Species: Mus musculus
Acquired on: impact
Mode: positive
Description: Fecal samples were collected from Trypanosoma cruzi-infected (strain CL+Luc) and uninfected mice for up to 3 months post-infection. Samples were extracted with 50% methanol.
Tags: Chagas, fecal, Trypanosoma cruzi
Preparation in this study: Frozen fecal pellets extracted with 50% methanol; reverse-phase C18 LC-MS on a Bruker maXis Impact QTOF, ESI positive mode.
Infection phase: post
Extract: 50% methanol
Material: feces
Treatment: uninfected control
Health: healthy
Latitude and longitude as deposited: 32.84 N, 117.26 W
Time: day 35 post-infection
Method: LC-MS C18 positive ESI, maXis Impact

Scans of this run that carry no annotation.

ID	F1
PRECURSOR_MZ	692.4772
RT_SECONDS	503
m/e, Relative intensity
117.095, 100
157.126, 70
108.090, 67
175.136, 61
663.457, 59
103.043, 51
99.085, 50
491.288, 44
375.201, 43
115.081, 42

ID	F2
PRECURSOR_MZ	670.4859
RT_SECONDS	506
m/e, Relative intensity
87.048, 100
117.094, 73
99.085, 45
667.491, 44
108.090, 43
137.112, 40
175.135, 31
157.129, 30
233.175, 29
668.488, 23

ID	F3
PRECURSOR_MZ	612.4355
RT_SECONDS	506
m/e, Relative intensity
370.356, 100
369.354, 82
371.359, 67
286.261, 24
149.137, 24
285.262, 23
135.119, 23
203.180, 20
609.340, 20
163.152, 19

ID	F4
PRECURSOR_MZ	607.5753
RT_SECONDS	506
m/e, Relative intensity
369.354, 100
370.357, 30
285.260, 13
149.136, 13
203.183, 12
189.167, 12
205.198, 12
257.229, 11
135.121, 11
109.105, 10

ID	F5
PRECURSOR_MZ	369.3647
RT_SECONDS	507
m/e, Relative intensity
189.167, 100
147.121, 88
109.105, 81
149.136, 78
95.090, 76
135.121, 74
175.152, 72
133.105, 68
161.136, 66
215.183, 63

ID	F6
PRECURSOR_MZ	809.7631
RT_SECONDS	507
m/e, Relative intensity
369.354, 100
370.356, 32
285.260, 11
257.228, 9
179.183, 7
205.198, 7
243.213, 7
217.198, 7
203.183, 7
149.136, 7

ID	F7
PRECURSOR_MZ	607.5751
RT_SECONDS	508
m/e, Relative intensity
369.354, 100
370.357, 30
285.260, 15
149.136, 15
257.229, 13
189.167, 13
205.199, 13
135.121, 13
109.105, 12
203.183, 12

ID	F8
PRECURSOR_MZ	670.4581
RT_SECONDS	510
m/e, Relative intensity
117.095, 100
641.448, 72
157.108, 52
389.251, 50
132.106, 50
610.076, 43
505.327, 43
175.137, 42
641.945, 42
186.127, 40

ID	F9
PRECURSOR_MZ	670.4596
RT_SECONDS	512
m/e, Relative intensity
389.251, 100
610.070, 76
117.097, 73
641.441, 57
610.408, 57
175.136, 52
331.213, 46
447.295, 42
131.074, 39
87.047, 36

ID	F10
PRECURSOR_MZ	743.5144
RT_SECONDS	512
m/e, Relative intensity
175.135, 100
117.095, 85
108.090, 60
137.111, 41
157.126, 35
115.080, 32
99.085, 29
186.129, 27
233.180, 23
103.045, 22

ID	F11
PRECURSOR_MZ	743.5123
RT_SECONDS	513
m/e, Relative intensity
117.095, 100
175.137, 57
233.178, 51
108.090, 40
87.049, 30
137.110, 29
99.085, 28
115.079, 26
389.250, 25
651.396, 24

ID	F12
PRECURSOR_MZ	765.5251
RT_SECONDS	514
m/e, Relative intensity
175.137, 100
117.096, 92
389.255, 55
157.125, 40
115.078, 39
99.087, 38
233.175, 36
108.091, 36
313.199, 31
87.050, 30

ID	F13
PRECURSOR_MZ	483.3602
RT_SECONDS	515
m/e, Relative intensity
481.365, 100
203.069, 11

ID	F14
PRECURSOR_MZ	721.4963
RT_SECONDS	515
m/e, Relative intensity
117.095, 100
157.125, 74
175.137, 73
184.077, 51
99.085, 49
108.090, 46
115.079, 41
233.177, 40
692.482, 39
718.464, 37

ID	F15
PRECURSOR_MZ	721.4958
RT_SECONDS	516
m/e, Relative intensity
117.095, 100
175.136, 69
87.048, 65
103.043, 41
115.081, 39
719.522, 37
233.180, 36
99.084, 31
375.199, 30
549.329, 30

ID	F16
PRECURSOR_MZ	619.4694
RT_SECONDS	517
m/e, Relative intensity
540.009, 100
157.125, 42
477.986, 38
117.096, 36
475.992, 32
558.018, 28
87.050, 27
455.987, 26
115.081, 23
393.972, 23

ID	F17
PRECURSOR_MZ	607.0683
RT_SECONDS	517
m/e, Relative intensity
369.353, 100
385.348, 54
403.360, 34
370.357, 29
367.337, 24
135.121, 19
386.353, 17
203.182, 13
243.215, 12
149.136, 12

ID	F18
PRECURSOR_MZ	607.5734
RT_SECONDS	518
m/e, Relative intensity
369.353, 100
606.061, 61
385.348, 58
403.358, 31
367.336, 30
370.360, 29
135.121, 21
386.353, 17
257.231, 17
189.167, 17

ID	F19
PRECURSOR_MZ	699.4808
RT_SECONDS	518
m/e, Relative intensity
697.082, 100
697.420, 74
175.137, 69
133.090, 63
670.461, 63
117.097, 58
670.972, 52
639.425, 47
447.298, 34
108.089, 32

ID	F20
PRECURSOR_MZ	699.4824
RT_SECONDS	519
m/e, Relative intensity
670.456, 100
175.137, 69
117.094, 65
697.418, 60
389.252, 51
670.973, 49
697.079, 46
157.124, 44
447.259, 44
447.296, 44

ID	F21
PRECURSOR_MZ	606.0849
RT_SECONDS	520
m/e, Relative intensity
604.404, 100
603.412, 98
133.091, 91
175.137, 89
462.286, 89
117.094, 85
389.252, 75
505.338, 73
447.295, 68
603.375, 59

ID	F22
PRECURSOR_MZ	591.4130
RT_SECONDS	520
m/e, Relative intensity
389.251, 100
175.137, 95
447.294, 84
117.094, 76
87.049, 50
437.237, 49
331.206, 49
99.084, 45
233.178, 42
589.395, 42

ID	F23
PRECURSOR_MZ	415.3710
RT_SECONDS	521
m/e, Relative intensity
151.079, 100
191.110, 25
152.082, 10
177.093, 5
205.126, 4

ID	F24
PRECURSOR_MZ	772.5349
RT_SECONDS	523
m/e, Relative intensity
117.095, 100
175.137, 97
108.090, 72
115.079, 51
233.177, 46
87.049, 42
593.357, 29
186.127, 28
157.124, 28
447.298, 24

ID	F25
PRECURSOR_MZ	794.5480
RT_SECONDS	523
m/e, Relative intensity
117.095, 100
175.137, 65
186.127, 52
791.852, 50
447.300, 46
233.181, 42
108.091, 39
99.084, 35
389.256, 34
157.122, 30

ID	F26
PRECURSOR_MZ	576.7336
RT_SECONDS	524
m/e, Relative intensity
117.096, 100
447.287, 72
574.380, 57
573.409, 52
389.254, 46
115.078, 45
175.134, 45
313.199, 44
505.339, 39
133.088, 34

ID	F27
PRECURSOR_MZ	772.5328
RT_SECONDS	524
m/e, Relative intensity
117.095, 100
175.135, 44
99.084, 42
108.090, 40
157.125, 37
115.079, 33
87.049, 31
103.044, 24
709.445, 22
361.187, 21

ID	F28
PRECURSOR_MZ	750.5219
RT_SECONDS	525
m/e, Relative intensity
747.819, 100
747.485, 76
748.154, 67
117.095, 36
748.488, 32
157.126, 22
115.079, 20
175.135, 19
87.048, 18
748.828, 15

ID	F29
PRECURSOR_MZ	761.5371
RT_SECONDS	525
m/e, Relative intensity
758.492, 100
759.850, 89
117.095, 86
593.350, 85
759.514, 80
709.432, 66
103.044, 59
477.269, 57
651.397, 53
759.002, 53

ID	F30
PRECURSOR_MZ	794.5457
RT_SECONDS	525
m/e, Relative intensity
117.095, 100
175.135, 90
108.090, 68
157.125, 55
186.128, 46
115.079, 36
87.050, 30
233.178, 29
389.256, 29
791.844, 29

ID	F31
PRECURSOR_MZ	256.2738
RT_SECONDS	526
m/e, Relative intensity
238.257, 100
84.086, 95
83.091, 76
98.100, 52
70.071, 43
69.075, 38
95.090, 33

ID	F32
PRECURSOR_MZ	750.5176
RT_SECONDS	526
m/e, Relative intensity
747.487, 100
747.821, 95
748.157, 81
748.491, 33
117.094, 28
175.136, 21
748.818, 20
157.126, 17
115.078, 14
433.239, 11

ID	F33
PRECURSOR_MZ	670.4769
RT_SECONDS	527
m/e, Relative intensity
668.754, 100
117.095, 92
668.075, 53
233.178, 46
447.293, 44
610.406, 43
610.081, 40
389.251, 36
668.398, 36
506.337, 32

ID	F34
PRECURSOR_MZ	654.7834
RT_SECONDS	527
m/e, Relative intensity
175.137, 100
99.084, 93
447.296, 68
117.095, 62
115.080, 61
389.245, 53
331.211, 51
505.338, 49
653.058, 47
133.091, 46

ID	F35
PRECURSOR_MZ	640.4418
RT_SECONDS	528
m/e, Relative intensity
117.096, 100
175.137, 97
133.092, 96
505.338, 91
638.719, 75
87.048, 56
638.393, 54
447.303, 49
331.213, 47
157.126, 45

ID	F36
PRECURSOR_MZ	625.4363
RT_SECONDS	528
m/e, Relative intensity
622.029, 100
623.034, 26
540.007, 13
558.020, 5
175.138, 4

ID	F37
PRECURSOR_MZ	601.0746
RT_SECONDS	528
m/e, Relative intensity
117.096, 100
133.091, 69
389.252, 53
447.289, 40
115.080, 37
233.178, 33
505.332, 32
331.214, 32
89.065, 28
483.288, 27

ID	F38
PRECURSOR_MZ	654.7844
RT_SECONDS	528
m/e, Relative intensity
117.096, 100
175.139, 51
447.290, 51
389.249, 49
115.079, 41
157.130, 40
505.336, 39
563.378, 36
99.085, 31
87.050, 30

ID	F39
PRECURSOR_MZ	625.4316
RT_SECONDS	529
m/e, Relative intensity
622.030, 100
623.031, 30
540.007, 12
477.994, 8
117.095, 4
558.019, 4

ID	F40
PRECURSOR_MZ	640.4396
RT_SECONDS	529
m/e, Relative intensity
175.137, 100
117.096, 97
389.254, 78
447.292, 77
233.177, 65
505.333, 62
133.092, 47
525.285, 43
397.234, 41
87.048, 38

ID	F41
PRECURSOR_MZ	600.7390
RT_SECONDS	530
m/e, Relative intensity
117.095, 100
447.291, 77
99.084, 58
389.256, 54
175.136, 47
313.202, 45
133.088, 36
186.127, 34
87.049, 34
115.078, 31

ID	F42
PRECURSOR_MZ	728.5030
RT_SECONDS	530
m/e, Relative intensity
117.096, 100
108.090, 68
389.253, 54
175.136, 54
157.127, 53
699.474, 48
99.086, 46
447.294, 46
703.803, 40
233.180, 35

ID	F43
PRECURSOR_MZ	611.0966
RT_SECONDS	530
m/e, Relative intensity
609.344, 100
117.095, 87
447.297, 58
99.085, 46
608.710, 44
157.126, 41
608.377, 37
175.137, 30
437.240, 29
87.047, 28

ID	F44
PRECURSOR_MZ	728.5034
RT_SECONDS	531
m/e, Relative intensity
117.095, 100
175.135, 66
157.124, 58
108.090, 48
447.295, 43
505.337, 43
389.254, 41
87.050, 37
137.111, 37
115.080, 31

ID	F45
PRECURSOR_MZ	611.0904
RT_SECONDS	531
m/e, Relative intensity
609.342, 100
117.097, 61
389.249, 47
447.294, 42
608.374, 39
133.091, 27
175.138, 27
89.066, 26
563.378, 24
505.331, 23

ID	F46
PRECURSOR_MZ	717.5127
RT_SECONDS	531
m/e, Relative intensity
117.095, 100
621.380, 64
505.300, 61
115.079, 59
157.127, 58
447.260, 58
117.059, 55
679.428, 54
563.338, 54
175.137, 45

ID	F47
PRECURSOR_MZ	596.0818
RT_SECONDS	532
m/e, Relative intensity
117.096, 100
447.290, 94
505.340, 72
175.134, 67
87.048, 56
451.251, 54
567.336, 52
389.248, 51
393.211, 48
115.082, 45

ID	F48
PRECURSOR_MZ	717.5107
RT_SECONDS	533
m/e, Relative intensity
117.096, 100
175.135, 76
714.474, 58
117.059, 48
505.300, 48
563.342, 45
99.084, 44
621.385, 44
447.257, 41
679.426, 41

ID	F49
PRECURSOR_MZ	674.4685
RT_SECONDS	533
m/e, Relative intensity
671.457, 100
670.962, 88
672.412, 25
175.136, 23
615.082, 21
672.739, 19
671.762, 19
133.089, 18
505.334, 15
671.973, 14

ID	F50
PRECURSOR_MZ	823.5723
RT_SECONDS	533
m/e, Relative intensity
117.094, 100
175.136, 58
108.090, 45
157.125, 39
157.107, 38
233.178, 36
447.295, 35
389.254, 33
115.078, 32
99.084, 30

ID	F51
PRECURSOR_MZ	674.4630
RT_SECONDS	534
m/e, Relative intensity
670.959, 100
671.460, 86
672.737, 42
672.419, 36
117.096, 28
615.080, 26
133.089, 24
175.136, 24
614.752, 24
671.966, 22

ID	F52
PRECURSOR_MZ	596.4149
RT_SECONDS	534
m/e, Relative intensity
117.096, 100
133.092, 77
581.355, 75
175.136, 68
87.049, 67
389.250, 66
157.127, 59
331.206, 55
451.253, 53
593.364, 53

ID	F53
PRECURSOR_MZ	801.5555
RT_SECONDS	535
m/e, Relative intensity
117.094, 100
175.135, 95
108.090, 75
99.085, 69
233.181, 67
157.127, 48
505.338, 46
186.129, 41
87.047, 39
447.293, 36

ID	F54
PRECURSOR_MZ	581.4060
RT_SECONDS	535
m/e, Relative intensity
299.142, 100
117.095, 8
300.144, 6
447.294, 5

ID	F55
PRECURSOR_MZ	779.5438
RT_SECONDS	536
m/e, Relative intensity
117.095, 100
108.090, 57
175.135, 55
87.048, 42
157.124, 40
99.083, 35
137.112, 34
115.080, 30
233.177, 27
186.127, 24

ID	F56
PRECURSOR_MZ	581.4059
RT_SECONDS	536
m/e, Relative intensity
299.142, 100
300.144, 11
286.135, 5

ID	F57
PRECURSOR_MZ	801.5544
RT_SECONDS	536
m/e, Relative intensity
117.095, 100
175.134, 54
157.127, 50
186.129, 44
389.257, 40
745.182, 37
563.377, 34
115.079, 33
419.226, 26
477.256, 25

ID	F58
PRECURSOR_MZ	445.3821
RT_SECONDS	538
m/e, Relative intensity
165.094, 100
428.365, 19
164.088, 16
191.108, 13
205.125, 12
177.094, 12
203.110, 11
427.362, 9
166.096, 6
443.329, 6

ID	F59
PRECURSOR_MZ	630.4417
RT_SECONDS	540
m/e, Relative intensity
331.107, 100
117.095, 98
628.409, 75
115.080, 69
447.290, 62
627.400, 60
628.894, 54
628.653, 51
343.103, 50
627.719, 48

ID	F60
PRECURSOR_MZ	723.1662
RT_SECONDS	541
m/e, Relative intensity
721.491, 100
117.096, 34
115.079, 29
175.135, 23
87.048, 23
133.089, 21
99.085, 20
720.481, 19
668.782, 15
233.178, 14
